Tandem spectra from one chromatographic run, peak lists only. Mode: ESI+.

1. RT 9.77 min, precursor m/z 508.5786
508.5806 100
377.2242 17
146.0806 13
491.3712 12
373.2196 12
263.1595 11
365.2181 11
221.1264 10
277.1784 10
359.2200 10

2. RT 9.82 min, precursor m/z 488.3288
488.3306 100
243.1002 13
290.1154 12
166.0940 11
137.1342 11
444.8294 11
249.1430 11
425.3825 10
485.8250 10
220.9340 10

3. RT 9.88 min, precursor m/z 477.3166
475.3229 100
477.3165 85
393.2261 80
189.1263 64
191.1433 60
167.0776 59
251.1222 57
149.0946 55
265.1251 54
173.0180 53

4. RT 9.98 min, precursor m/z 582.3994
582.4028 100
442.8810 10
579.3814 10
167.0667 9
378.8949 8
579.2786 8
323.1798 7
320.9117 7
211.0791 6
449.9054 6

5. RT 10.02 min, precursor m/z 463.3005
249.1472 100
250.1510 28
461.3254 19
364.2201 15
365.2281 14
167.0653 12
263.1626 11
237.1588 11
297.1901 11
169.0137 10

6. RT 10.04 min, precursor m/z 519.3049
519.3066 100
306.1436 65
517.3372 45
474.3141 40
169.0525 37
462.3421 35
188.1044 35
294.2612 35
200.8721 34
264.1414 34

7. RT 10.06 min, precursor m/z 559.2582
355.1100 100
356.1125 22
444.1854 21
357.1092 10
445.1961 7
559.2653 6
446.1828 4
413.2692 4
358.1045 3
440.8562 3

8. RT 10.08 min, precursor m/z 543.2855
339.1357 100
340.1395 34
428.2110 22
429.2151 10
341.1431 4
413.1871 3
333.1454 3
543.2894 2
413.2613 2
439.2198 2

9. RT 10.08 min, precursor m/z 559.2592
355.1104 100
444.1860 39
356.1120 35
357.1100 13
445.1897 11
559.2565 6
446.1915 5
493.3531 3
557.3942 3
319.2179 3

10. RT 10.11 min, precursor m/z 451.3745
413.2676 100
451.3742 71
414.2702 16
223.1307 15
235.1310 13
449.3602 10
349.2066 9
431.8535 9
190.0194 8
341.2695 8

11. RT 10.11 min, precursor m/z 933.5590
339.1353 100
428.2108 68
543.2878 46
340.1396 38
545.3014 37
544.2888 22
226.9520 16
429.2141 13
546.3065 13
413.2643 12

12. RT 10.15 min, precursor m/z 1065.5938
339.1366 100
428.2126 64
543.2903 49
340.1360 43
429.2170 30
545.3028 27
544.2948 21
341.1451 10
226.9540 9
430.2189 7

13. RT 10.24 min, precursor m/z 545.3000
339.1353 100
340.1387 33
428.2098 25
429.2141 8
413.1892 4
414.1819 3
341.1409 3
320.1671 3
292.2031 3
545.2977 2

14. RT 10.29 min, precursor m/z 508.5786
508.5821 100
405.2951 14
237.1439 11
413.2719 10
506.5574 9
245.1615 8
338.3910 8
215.0562 7
262.9026 7
257.2947 7

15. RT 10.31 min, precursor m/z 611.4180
611.4226 100
339.1380 24
320.8580 16
186.0418 13
233.1560 13
427.1945 12
207.0010 12
591.5256 12
609.4283 12
410.2320 11

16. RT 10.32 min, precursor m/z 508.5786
508.5807 100
506.5659 7
306.8913 6
199.0071 6
439.1463 6
270.3179 6
334.2530 6
280.7275 5
505.3322 5
255.1586 5

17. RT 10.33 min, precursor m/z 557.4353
355.1094 100
444.1852 60
557.4425 21
226.9485 17
356.1161 13
260.1904 10
424.9234 10
304.1559 8
179.0687 8
197.0870 8

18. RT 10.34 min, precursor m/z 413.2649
411.3441 100
413.2674 90
301.1404 8
371.1669 6
379.3157 3
111.1148 3
245.0053 3
410.3022 3
349.1695 3
372.1847 3

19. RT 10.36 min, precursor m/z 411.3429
411.3435 100
371.1641 3
409.3267 2
236.2251 1
287.2756 1
388.4784 1
395.3834 1
191.1401 1
326.3409 1
253.0967 1

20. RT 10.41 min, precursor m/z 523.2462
523.2479 100
487.2724 65
489.2694 39
490.2668 14
451.2916 13
488.2736 12
269.0899 10
283.2600 8
320.8721 7
362.2715 7

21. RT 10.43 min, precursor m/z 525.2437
522.5944 100
523.6012 41
523.2504 38
525.2451 35
487.2669 30
489.2683 20
523.4289 17
451.2881 14
488.2751 11
351.2081 9

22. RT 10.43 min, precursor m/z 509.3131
509.3131 100
256.2994 40
507.3638 40
507.3257 36
223.1295 27
439.1590 26
270.3165 25
471.7948 25
226.9474 24
349.2624 19

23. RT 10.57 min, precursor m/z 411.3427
411.3448 100
408.3983 9
216.9244 9
302.1326 9
380.3218 9
409.2808 9
373.3080 7
136.0436 7
409.1747 7
137.1319 7

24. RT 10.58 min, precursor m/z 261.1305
261.1313 100
202.9785 9
237.1098 9
259.1083 9
259.1587 9
219.9532 7
243.1466 7
181.9878 5
259.2877 5

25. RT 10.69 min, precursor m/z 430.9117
226.9518 100
158.9655 20
429.3154 19
227.9534 12
139.0375 8
250.8577 8
429.3727 7
146.9766 7
227.0054 6
147.1214 6

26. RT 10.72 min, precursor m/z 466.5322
466.5341 100
251.1163 19
235.1285 17
251.1636 12
267.1902 10
293.1779 10
367.2859 10
145.1060 9
353.8004 9
463.7856 9

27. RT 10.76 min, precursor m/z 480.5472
480.5480 100
441.2968 21
181.0814 9
442.2954 8
266.1141 8
256.2674 7
151.0786 6
438.5107 6
279.1641 6
249.0892 6

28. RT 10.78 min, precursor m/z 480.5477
480.5486 100
441.2977 43
442.3061 8
262.9011 6
477.2965 6
175.0338 6
138.0536 5
169.1120 5
223.1337 5
165.0869 5

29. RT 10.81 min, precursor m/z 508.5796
508.5821 100
441.2962 11
506.5641 11
271.3187 7
306.8960 6
184.8873 6
439.1535 6
249.1586 6
270.3179 6
335.2646 5

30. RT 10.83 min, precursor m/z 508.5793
508.5795 100
256.2984 8
371.1638 8
441.2931 6
506.5683 5
505.1429 5
217.1970 5
251.1728 5
375.2557 5
505.3352 5

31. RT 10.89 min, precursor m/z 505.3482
505.3500 100
371.1592 35
184.8876 27
165.0537 20
201.1513 20
439.1487 20
503.3656 19
195.1495 18
149.0533 17
253.8759 16

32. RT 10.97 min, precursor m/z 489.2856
489.2884 100
453.3132 35
487.3291 12
486.4984 8
291.8940 8
352.9162 7
487.5005 6
455.3043 6
148.0906 6
465.6981 6

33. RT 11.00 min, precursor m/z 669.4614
669.4637 100
666.4950 33
226.9516 32
511.2921 16
311.2928 15
665.4946 12
471.2114 11
294.9381 11
305.1183 11
422.2256 10

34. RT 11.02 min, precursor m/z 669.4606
669.4665 100
226.9497 19
667.4990 11
666.5065 10
158.9668 10
430.9166 10
511.2870 8
634.8816 7
667.4326 7
605.4136 6

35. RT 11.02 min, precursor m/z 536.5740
536.5776 100
249.1469 20
235.1282 15
284.2985 13
376.2983 10
405.2733 9
199.0986 8
285.1526 8
203.0586 8
256.9645 8

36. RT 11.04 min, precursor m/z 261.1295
261.1325 100
188.9825 14
259.2865 12
158.8082 7
243.8891 6
135.0547 6
259.1137 5

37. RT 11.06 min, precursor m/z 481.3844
481.3861 100
409.3300 36
441.3012 11
410.3298 11
181.0800 8
479.3360 7
242.9297 7
479.4081 7
290.9365 7
125.0567 7

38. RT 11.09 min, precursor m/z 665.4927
665.4940 100
226.9503 23
353.2286 14
158.9637 13
663.4695 10
355.1093 9
459.1808 8
662.4582 7
243.1749 7
362.9224 7

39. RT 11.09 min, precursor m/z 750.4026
709.3809 100
710.3851 59
711.3808 46
712.3798 32
713.3952 6
494.5659 5
693.3582 5
750.4111 5
290.2380 4
404.2360 4

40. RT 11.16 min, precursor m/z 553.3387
497.2776 100
498.2814 33
550.6282 13
441.2131 9
551.3657 8
494.4035 6
385.1527 5
485.3510 5
442.2180 4
499.2869 4

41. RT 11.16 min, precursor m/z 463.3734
463.3713 100
381.2970 28
349.2719 16
226.9513 14
387.3625 10
382.2978 9
207.1005 9
211.1141 8
158.9648 8
237.1521 8

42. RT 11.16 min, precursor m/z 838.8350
226.9516 100
702.8601 66
362.9257 52
430.9123 30
566.8836 28
498.8938 23
838.8384 23
835.5905 21
431.9099 19
294.9355 18

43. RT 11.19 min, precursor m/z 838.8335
226.9508 100
566.8857 33
634.8691 29
158.9643 28
430.9111 27
702.8666 23
498.9008 17
227.9524 15
362.9272 14
439.1380 14

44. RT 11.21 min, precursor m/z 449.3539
377.3045 100
449.3554 97
447.3458 87
383.2922 79
292.1967 78
155.1732 72
253.1190 72
311.9219 72
161.1307 69
446.7831 69

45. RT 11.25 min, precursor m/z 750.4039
709.3807 100
711.3817 62
710.3835 42
712.3818 25
713.3847 5
693.3483 4
750.4066 3
695.3466 2
694.3534 2
226.9540 1

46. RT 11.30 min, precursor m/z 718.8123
718.8136 100
583.8679 17
716.5231 16
715.4733 15
716.7924 15
587.5250 14
446.8942 14
259.1018 14
379.9221 14
130.1651 13

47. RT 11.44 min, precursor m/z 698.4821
698.4855 100
226.9523 24
430.9186 13
498.9045 11
695.5272 6
566.8848 6
362.9210 5
158.9622 4
696.5479 4
690.6447 4

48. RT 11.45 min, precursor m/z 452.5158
452.5196 100
449.3777 8
228.2061 8
291.2652 8
371.1651 7
292.2852 7
376.3553 7
223.1697 7
195.0775 7
127.0409 6

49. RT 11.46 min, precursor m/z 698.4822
698.4857 100
226.9509 26
430.9123 10
566.8925 10
498.8980 8
158.9654 8
696.5423 6
694.5274 6
362.9240 5
695.5454 5

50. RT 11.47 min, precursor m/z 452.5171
452.5175 100
228.2652 14
183.0983 12
291.2639 10
195.1008 9
357.8673 9
186.1177 9
188.9842 9
338.2771 9
181.0791 8

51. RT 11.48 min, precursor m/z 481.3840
481.3862 100
409.3280 80
410.3334 14
436.3560 9
207.0985 9
377.3085 8
333.2755 8
367.3228 8
278.1965 7
371.1511 7

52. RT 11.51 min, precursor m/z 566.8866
226.9521 100
362.9256 77
430.9151 45
158.9657 34
294.9392 27
250.1470 10
364.9293 10
564.6522 10
347.2845 10
215.1873 9

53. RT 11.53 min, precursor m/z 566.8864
362.9253 100
226.9507 73
430.9091 49
294.9377 31
158.9659 20
183.0971 15
349.2326 12
209.1151 12
530.5225 12
184.8926 11

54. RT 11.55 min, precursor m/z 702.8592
430.9150 100
226.9510 94
698.9869 81
591.3887 54
699.4942 45
362.9256 43
566.8885 40
498.8998 32
158.9637 27
480.2543 17

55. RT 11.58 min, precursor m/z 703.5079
703.5101 100
226.9514 61
430.9130 61
362.9285 32
158.9635 29
591.3890 24
498.9029 16
479.2651 13
294.9410 13
566.8870 10

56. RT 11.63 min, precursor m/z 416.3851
416.3868 100
301.9013 7
336.3773 7
413.2923 7
385.1998 7
414.2730 6
346.1985 6
123.1130 6
281.1388 6
373.1625 6

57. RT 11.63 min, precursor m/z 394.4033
394.4038 100
226.9530 12
173.1021 8
130.1599 7
212.1991 7
163.1501 7
287.1480 7
190.9837 6
311.3182 6
158.9700 6

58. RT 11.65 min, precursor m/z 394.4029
394.4025 100
226.9523 10
130.1614 8
226.2152 5
259.9157 5
199.1780 4
158.9619 4
217.1909 4
270.2719 4
296.3192 4

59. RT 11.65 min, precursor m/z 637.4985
637.5012 100
226.9505 53
430.9099 43
158.9645 31
362.9277 27
635.4799 21
227.9556 18
634.4303 9
313.2704 9
233.1617 9

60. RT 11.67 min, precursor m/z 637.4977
637.4990 100
226.9520 48
430.9134 32
362.9278 30
158.9649 22
498.9001 14
482.5246 11
221.1111 10
635.4811 10
295.9390 8

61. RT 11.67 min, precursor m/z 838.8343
226.9513 100
566.8942 41
702.8585 36
430.9131 27
634.8824 23
158.9639 16
835.5739 16
362.9203 16
836.8308 15
498.8992 14

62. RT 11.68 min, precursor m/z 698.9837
226.9515 100
430.9134 47
698.9832 45
566.8862 32
498.9036 19
158.9648 17
695.4804 16
696.5162 16
294.9394 13
696.6395 12

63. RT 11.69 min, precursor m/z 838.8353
226.9518 100
566.8850 39
702.8615 34
634.8743 30
362.9255 26
430.9103 22
158.9647 15
770.8551 13
836.3411 12
294.9380 12

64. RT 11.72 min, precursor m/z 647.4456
647.4468 100
535.3221 36
226.9517 35
362.9287 20
293.1668 14
645.4345 14
447.9092 14
199.0936 13
437.2490 13
645.2590 13

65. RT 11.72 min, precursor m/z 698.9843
226.9506 100
566.8853 52
430.9140 39
698.9868 34
591.3820 25
158.9629 25
362.9255 18
498.9057 16
695.5381 14
299.1616 14

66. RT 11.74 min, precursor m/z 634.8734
226.9506 100
362.9286 99
430.9122 70
158.9645 44
631.5676 18
363.9274 17
632.4392 15
323.2212 15
632.5954 14
566.8882 14

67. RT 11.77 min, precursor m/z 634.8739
226.9509 100
362.9265 100
430.9112 67
158.9632 51
482.5337 28
255.2282 18
498.8948 16
631.5762 15
632.4993 15
363.9295 14

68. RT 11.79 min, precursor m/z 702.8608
226.9515 100
430.9136 69
158.9634 51
592.3898 28
566.8840 22
498.9020 20
698.9875 20
362.9278 17
591.3826 15
700.4805 12

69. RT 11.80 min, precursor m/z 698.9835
226.9503 100
566.8853 45
698.9880 38
430.9112 37
362.9240 28
634.8705 16
498.8974 15
591.3818 13
333.2419 12
695.5252 11

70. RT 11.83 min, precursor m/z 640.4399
637.4957 100
638.5067 57
640.4423 45
226.9537 34
158.9661 28
638.5749 27
577.4360 20
167.0641 16
500.9043 16
638.6720 15

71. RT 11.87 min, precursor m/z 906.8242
226.9501 100
770.8519 37
362.9271 35
158.9627 30
430.9117 28
634.8713 24
904.5613 22
566.8831 18
702.8611 18
887.5499 12

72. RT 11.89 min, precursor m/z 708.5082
495.2652 100
663.4528 75
708.5099 67
551.3270 57
439.2050 33
664.4574 32
496.2686 28
552.3314 27
226.9510 24
607.3918 19

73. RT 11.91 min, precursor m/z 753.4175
685.4318 100
686.4382 44
687.4407 32
711.3823 24
753.4207 19
709.3818 14
710.3818 13
713.3908 11
750.5156 10
712.3765 10

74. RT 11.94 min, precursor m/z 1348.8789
685.4312 100
686.4384 36
687.4346 12
1348.8826 5
430.9106 5
687.5002 3
616.8217 3
226.9557 3
727.4724 3
685.5244 3

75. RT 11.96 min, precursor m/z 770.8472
226.9524 100
430.9138 63
362.9300 47
498.9018 40
634.8777 31
108.0825 27
158.9642 25
566.8881 25
109.0834 20
702.8541 19

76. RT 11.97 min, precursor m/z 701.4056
701.4045 100
226.9521 81
430.9143 74
362.9270 61
158.9623 49
498.9035 34
566.8839 29
698.9811 25
698.4897 25
591.3878 24

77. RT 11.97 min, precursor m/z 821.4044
685.4376 100
686.4399 26
161.1117 17
226.9507 17
687.4396 16
158.9612 14
819.5677 11
265.9651 9
144.0818 9
160.1118 9

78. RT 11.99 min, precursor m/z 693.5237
693.5305 100
691.4552 24
216.9279 16
420.8882 13
226.9505 12
158.9638 12
681.1416 11
381.2588 11
496.3333 10
382.2732 9

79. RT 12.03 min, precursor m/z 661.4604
661.4628 100
549.3414 16
495.2713 15
252.8786 10
225.0738 9
607.3813 8
158.9651 8
496.2719 8
659.5090 8
185.8898 7

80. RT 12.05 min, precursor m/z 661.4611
661.4656 100
225.0763 15
601.4440 10
377.1936 8
489.3144 8
602.4370 6
226.9545 6
658.4995 5
161.0589 4
659.5009 4

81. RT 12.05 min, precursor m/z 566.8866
226.9525 100
362.9261 67
430.9174 46
158.9640 28
294.9442 18
564.6071 14
564.6534 12
464.3539 10
465.3594 10
181.0899 9

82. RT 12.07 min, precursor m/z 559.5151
559.5186 100
226.9509 10
557.4318 7
217.0918 7
125.0613 6
352.8084 6
334.2082 5
430.9071 5
158.9637 5
185.1367 5

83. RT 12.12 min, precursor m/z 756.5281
756.5295 100
226.9491 31
216.9181 18
753.4119 16
702.8519 14
687.5299 11
362.9222 11
712.3774 11
696.5065 11
430.9024 10

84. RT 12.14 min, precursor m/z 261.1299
261.1303 100
178.9920 10
230.8582 9
188.9975 8
195.1409 7
172.1161 6
243.1431 6
259.1215 6
258.2758 6
255.1994 6

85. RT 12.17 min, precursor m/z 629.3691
629.3712 100
453.2948 13
514.4545 12
627.3843 12
498.9318 12
122.0948 11
231.1908 11
303.2327 11
347.2457 11
419.2852 11

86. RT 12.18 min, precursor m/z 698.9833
226.9514 100
430.9131 47
566.8855 34
362.9234 21
698.9831 20
634.8633 16
294.9382 11
158.9614 10
567.8976 10
498.9046 9

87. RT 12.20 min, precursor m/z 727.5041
685.4328 100
686.4360 64
687.4390 21
727.5018 12
226.9493 7
158.9627 4
661.4561 4
723.4683 3
725.5319 3
688.4410 3

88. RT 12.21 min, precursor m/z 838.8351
226.9506 100
566.8867 46
634.8721 34
430.9136 31
702.8633 29
362.9275 27
294.9409 17
770.8506 17
158.9643 16
498.9016 13

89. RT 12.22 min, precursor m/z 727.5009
685.4350 100
686.4388 44
727.5046 11
687.4398 10
688.4421 4
725.5212 3
385.2382 3
558.5265 2
725.0497 2
260.1598 2

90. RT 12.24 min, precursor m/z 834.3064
226.9516 100
831.5947 72
832.6017 46
362.9258 34
158.9655 30
566.8928 25
702.8647 22
831.6693 20
832.6602 18
634.8754 16

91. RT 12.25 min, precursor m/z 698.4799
226.9511 100
430.9145 62
698.4854 46
566.8856 37
362.9266 23
696.6497 23
634.8810 18
498.8962 17
158.9637 12
447.3001 11

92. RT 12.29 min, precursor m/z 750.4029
709.3840 100
711.3776 67
710.3818 59
747.8450 22
685.4334 21
712.3852 18
746.8517 17
474.0834 14
747.5622 14
243.9544 13

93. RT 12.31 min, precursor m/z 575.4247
575.4280 100
463.3074 17
573.3968 14
226.9527 12
243.9385 12
464.3131 12
573.4356 11
371.1570 10
572.4750 9
351.1744 8

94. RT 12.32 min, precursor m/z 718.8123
718.8165 100
226.9507 25
158.9669 14
209.1851 13
716.6149 11
439.2660 11
716.5283 11
165.1178 11
438.7950 9
715.5753 9

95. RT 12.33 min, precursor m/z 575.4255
575.4276 100
463.3009 7
573.3361 5
351.1807 5
464.3160 3
573.4407 3
216.9329 3
465.3198 3
441.1564 3
507.1321 3

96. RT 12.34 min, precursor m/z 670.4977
670.4977 100
226.9511 29
558.3762 21
430.9135 17
667.4042 16
559.3846 12
668.4245 12
469.9149 12
362.9248 11
446.2451 11

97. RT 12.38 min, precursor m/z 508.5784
508.5794 100
506.5509 6
371.1661 5
226.9531 4
270.3144 4
505.3500 4
256.2960 3
440.1540 3
469.3328 3
395.3316 3

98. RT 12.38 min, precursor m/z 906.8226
226.9503 100
702.8665 42
362.9286 38
770.8519 38
430.9176 34
634.8718 26
158.9628 18
566.8925 17
431.9112 12
904.6680 11

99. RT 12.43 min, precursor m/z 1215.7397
1215.7375 100
227.9618 12
1050.9630 11
265.9643 10
553.3690 9
971.1750 9
447.2526 9
787.5820 9
179.0733 8
865.4270 8

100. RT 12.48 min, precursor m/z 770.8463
226.9518 100
498.9001 42
158.9631 38
430.9149 37
362.9239 35
566.8885 27
634.8809 17
431.9193 10
227.9534 9
466.5365 8

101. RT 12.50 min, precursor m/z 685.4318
685.4353 100
683.4312 15
226.9490 12
634.8702 8
683.5677 8
430.9117 7
192.1316 6
221.1557 6
159.0812 6
218.9215 5

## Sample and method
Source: Cyanobacteria
Mass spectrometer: maXis
Preparation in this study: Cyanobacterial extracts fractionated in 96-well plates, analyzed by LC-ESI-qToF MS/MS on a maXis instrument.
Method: LC-ESI-qToF MS/MS, maXis
Project: Cyanobacteria
Accession: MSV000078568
